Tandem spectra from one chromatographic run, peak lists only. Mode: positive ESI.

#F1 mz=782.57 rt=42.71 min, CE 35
No.	Ion m/z	I
1	502.53	93
2	520.56	89
3	597.58	54
4	598.58	157
5	640.93	41
6	721.74	247
7	722.45	999
8	723.49	291

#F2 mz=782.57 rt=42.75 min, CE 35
No.	Ion m/z	I
1	502.48	148
2	520.40	77
3	598.44	156
4	684.63	49
5	721.64	118
6	722.46	999
7	723.36	340

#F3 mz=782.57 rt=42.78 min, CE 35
No.	Ion m/z	I
1	502.54	129
2	520.50	131
3	598.59	159
4	599.60	44
5	641.53	44
6	721.73	214
7	722.49	999
8	723.32	335
9	764.94	42

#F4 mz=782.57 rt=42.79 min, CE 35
No.	Ion m/z	I
1	320.38	321
2	349.15	297
3	461.42	366
4	485.53	242
5	502.48	999
6	503.37	276
7	504.50	492
8	520.32	410
9	522.85	285
10	600.57	254
11	601.36	307
12	612.61	314
13	643.84	582
14	649.56	241
15	672.77	228
16	676.64	204
17	724.60	907
18	725.50	651
19	726.52	208
20	741.81	453
21	742.72	265
22	767.06	284

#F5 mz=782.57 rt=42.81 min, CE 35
No.	Ion m/z	I
1	502.47	96
2	520.53	95
3	597.62	56
4	598.52	120
5	599.47	100
6	721.84	255
7	722.57	999
8	723.52	315

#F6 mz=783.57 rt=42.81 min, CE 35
No.	Ion m/z	I
1	373.62	174
2	378.16	72
3	393.05	155
4	502.37	374
5	503.52	335
6	520.47	458
7	521.39	237
8	597.85	79
9	599.67	308
10	600.60	219
11	605.37	76
12	611.53	97
13	627.49	84
14	642.61	360
15	667.65	90
16	719.81	149
17	721.51	145
18	723.15	999
19	724.31	866
20	737.52	128
21	748.79	108
22	751.49	113

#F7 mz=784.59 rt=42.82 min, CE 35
No.	Ion m/z	I
1	318.32	107
2	347.43	114
3	424.31	108
4	457.32	112
5	461.32	135
6	502.39	999
7	503.55	370
8	504.34	170
9	520.50	344
10	522.33	243
11	599.79	290
12	642.70	145
13	643.35	298
14	656.69	248
15	694.44	110
16	723.91	312
17	724.54	801
18	725.63	432
19	737.60	134
20	741.51	148
21	752.74	187
22	766.62	231

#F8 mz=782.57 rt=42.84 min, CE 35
No.	Ion m/z	I
1	502.43	97
2	520.28	66
3	598.62	163
4	599.50	55
5	721.74	337
6	722.50	999
7	723.46	434

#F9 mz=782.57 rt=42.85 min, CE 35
No.	Ion m/z	I
1	353.09	103
2	425.47	57
3	431.32	78
4	480.21	62
5	502.64	472
6	503.57	284
7	520.11	228
8	521.54	188
9	550.48	95
10	563.47	60
11	599.20	212
12	600.51	117
13	629.62	79
14	642.66	84
15	652.91	181
16	665.57	61
17	696.21	88
18	722.47	148
19	723.46	999
20	724.44	837
21	740.12	65
22	765.61	276

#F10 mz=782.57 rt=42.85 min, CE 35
No.	Ion m/z	I
1	449.17	307
2	484.97	303
3	502.42	697
4	503.51	402
5	504.47	999
6	520.26	372
7	521.44	209
8	522.34	705
9	544.65	216
10	563.79	195
11	599.65	564
12	600.77	173
13	642.61	282
14	643.42	334
15	699.81	201
16	705.65	190
17	721.48	197
18	724.42	591
19	734.30	177
20	741.54	321
21	766.57	704
22	767.74	204

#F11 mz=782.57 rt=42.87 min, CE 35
No.	Ion m/z	I
1	502.55	46
2	520.44	79
3	598.57	143
4	721.56	129
5	722.49	999
6	723.51	301

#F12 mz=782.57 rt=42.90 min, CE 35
No.	Ion m/z	I
1	502.54	163
2	520.43	93
3	598.59	91
4	599.47	84
5	641.38	53
6	721.79	257
7	722.46	999
8	723.49	434
9	763.74	42
10	764.45	48

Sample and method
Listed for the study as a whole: Medicago truncatula, blank sample
Acquired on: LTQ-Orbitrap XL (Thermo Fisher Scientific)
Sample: tissue: shoot; organism: Medicago truncatula; cultivar: Jemalong A17; treatment: 13C-labeled
Project: Medicago truncatula shoot metabolite analysis using stable isotopes
